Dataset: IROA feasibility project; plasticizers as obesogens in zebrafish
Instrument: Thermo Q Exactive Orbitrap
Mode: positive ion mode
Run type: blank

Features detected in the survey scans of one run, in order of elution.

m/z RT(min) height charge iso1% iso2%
129.091 8.58 3.3e4 - - -
155.504 8.58 2.7e4 - - -
90.008 8.58 1.6e4 - - -
139.075 8.58 3.0e4 - - -
137.045 8.58 1.6e4 - - -
269.135 8.59 1.6e4 - - -
90.504 8.59 7.6e4 - - -
254.069 8.59 1.7e4 - - -
73.532 8.60 5.6e4 - - -
112.520 8.60 2.4e4 - - -
184.123 8.60 1.7e4 - - -
207.099 8.60 1.8e4 - - -
74.531 8.60 1.6e4 - - -
181.122 8.61 1.8e4 - - -
83.037 8.62 6.1e4 - - -
401.261 8.62 2.1e4 - - -
99.559 8.62 1.7e4 - - -
183.988 8.62 1.6e4 - - -
83.517 8.62 6.1e4 - - -
134.991 8.62 1.7e4 - - -
70.514 8.63 4.2e4 - - -
116.107 8.63 2.0e4 - - -
102.007 8.63 7.7e4 - - -
135.117 8.64 1.7e4 - - -
99.506 8.65 2.3e4 - - -
267.156 8.65 2.1e4 - - -
363.237 8.65 7.8e4 1 16 -
168.109 8.65 3.9e4 - - -
385.218 8.65 1.7e4 - - -
144.031 8.66 4.0e4 - - -
91.528 8.66 3.1e4 - - -
221.609 8.66 2.5e4 - - -
201.096 8.66 1.9e4 - - -
271.114 8.66 5.0e4 - - -
177.040 8.66 4.2e4 - - -
151.041 8.66 2.1e4 - - -
102.028 8.67 6.1e4 - - -
132.523 8.67 2.6e4 - - -
191.070 8.67 1.7e4 - - -
169.052 8.67 1.6e4 - - -
